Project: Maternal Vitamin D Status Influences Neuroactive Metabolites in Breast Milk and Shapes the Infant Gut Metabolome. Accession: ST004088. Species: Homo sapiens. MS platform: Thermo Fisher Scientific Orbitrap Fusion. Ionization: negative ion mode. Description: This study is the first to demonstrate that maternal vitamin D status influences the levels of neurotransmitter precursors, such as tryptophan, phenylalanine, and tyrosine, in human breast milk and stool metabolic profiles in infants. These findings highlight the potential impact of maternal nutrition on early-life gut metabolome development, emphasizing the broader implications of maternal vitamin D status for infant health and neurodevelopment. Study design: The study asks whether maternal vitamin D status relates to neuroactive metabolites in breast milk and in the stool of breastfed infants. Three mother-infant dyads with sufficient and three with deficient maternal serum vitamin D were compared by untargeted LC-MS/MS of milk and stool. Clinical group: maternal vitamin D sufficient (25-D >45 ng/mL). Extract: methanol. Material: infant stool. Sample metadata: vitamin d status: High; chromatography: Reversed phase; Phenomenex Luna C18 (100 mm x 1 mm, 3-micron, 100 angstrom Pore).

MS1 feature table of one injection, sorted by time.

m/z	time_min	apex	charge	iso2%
364.9739	30.34	2.7e4	-	-
576.9557	30.38	7.6e4	1	-
116.9284	30.38	7.0e4	-	-
462.9632	30.38	6.8e4	-	-
115.9206	30.38	6.2e4	-	-
296.9777	30.38	3.5e4	-	-
618.4841	30.38	2.0e4	-	-
100.9335	30.42	6.3e4	-	-
117.0192	30.42	2.6e4	-	-
112.9855	30.42	2.5e4	-	-
158.0823	30.42	2.4e4	-	-
132.9234	30.42	2.2e4	-	-
178.8428	30.43	1.8e4	-	-
202.0713	30.44	2.2e4	-	-
362.9554	30.46	2.8e4	-	-
318.9676	30.47	1.9e4	-	-
202.0716	30.47	1.8e4	-	-
168.9894	30.49	1.2e5	-	-
117.0192	30.49	2.4e4	-	-
158.0823	30.49	2.4e4	-	-
202.0718	30.51	2.0e4	-	-
202.0852	30.52	1.9e4	-	-
576.9556	30.55	7.6e4	-	-
116.9284	30.55	7.3e4	-	-
617.4817	30.55	6.9e4	1	-
369.1734	30.55	5.8e4	1	-
296.9777	30.55	2.9e4	-	-
519.3907	30.55	2.5e4	-	-
362.9558	30.56	3.6e4	-	-
115.9206	30.57	5.7e4	-	-
116.9284	30.58	8.0e4	-	-
462.9632	30.58	6.5e4	-	-
362.9822	30.58	2.8e4	-	-
296.9777	30.58	2.6e4	-	-
158.0823	30.58	2.4e4	-	-
202.0714	30.59	2.5e4	-	-
115.9206	30.60	5.5e4	-	-
100.9335	30.61	4.3e4	-	-
117.0193	30.61	2.2e4	-	-
202.0715	30.65	2.8e4	-	-
362.9827	30.66	2.8e4	-	-
455.2471	30.66	1.8e4	-	-
617.4817	30.67	7.5e4	-	-
462.9632	30.67	7.0e4	-	-
576.9556	30.67	6.9e4	-	-
115.9206	30.67	5.7e4	-	-
296.9777	30.67	2.5e4	-	-
117.0192	30.70	2.8e4	-	-
144.9234	30.70	6.4e4	-	-
100.9335	30.70	5.5e4	-	-
362.9831	30.71	3.2e4	-	-
112.9855	30.71	2.1e4	-	-
115.9206	30.73	7.3e4	-	-
362.9556	30.73	3.7e4	-	-
100.9335	30.76	4.3e4	-	-
117.0192	30.76	2.4e4	-	-
115.9206	30.77	5.8e4	-	-
296.9777	30.77	2.8e4	-	-
116.9284	30.80	8.3e4	-	-
618.4842	30.80	3.7e4	-	-
178.8430	30.80	2.1e4	-	-
381.1736	30.80	1.9e4	-	-
202.0716	30.82	2.3e4	-	-
115.9206	30.85	5.5e4	-	-
144.9234	30.86	7.4e4	-	-
100.9335	30.86	6.3e4	-	-
132.9234	30.86	2.2e4	-	-
117.0192	30.87	2.8e4	-	-
112.9855	30.87	2.1e4	-	-
462.9632	30.88	7.4e4	1	-
344.9786	30.88	1.9e4	-	-
617.4817	30.88	1.0e5	1	9
116.9284	30.88	8.5e4	-	-
115.9206	30.88	7.3e4	-	-
576.9556	30.88	5.6e4	1	-
158.0823	30.88	4.1e4	-	-
362.9585	30.88	2.9e4	-	-
519.3907	30.88	2.9e4	1	-
418.9732	30.88	2.0e4	-	-
202.0718	30.90	2.3e4	-	-
168.9894	30.93	1.0e5	-	-
144.9234	30.93	5.2e4	-	-
100.9335	30.93	4.7e4	-	-
202.0715	30.97	1.8e4	-	-
462.9631	30.99	6.4e4	-	-
576.9557	30.99	3.6e4	-	-
364.9739	30.99	2.7e4	-	-
158.0823	30.99	2.5e4	-	-
100.9335	31.00	5.1e4	-	-
117.0192	31.00	3.3e4	-	-
112.9855	31.00	2.3e4	-	-
362.9559	31.00	3.4e4	-	-
116.9284	31.03	7.0e4	-	-
296.9777	31.03	2.1e4	-	-
100.9335	31.03	3.1e4	-	-
202.0715	31.04	2.3e4	-	-
202.0843	31.06	1.9e4	-	-
116.9284	31.08	4.3e4	-	-
144.9234	31.09	5.6e4	-	-
462.9632	31.09	4.3e4	-	-
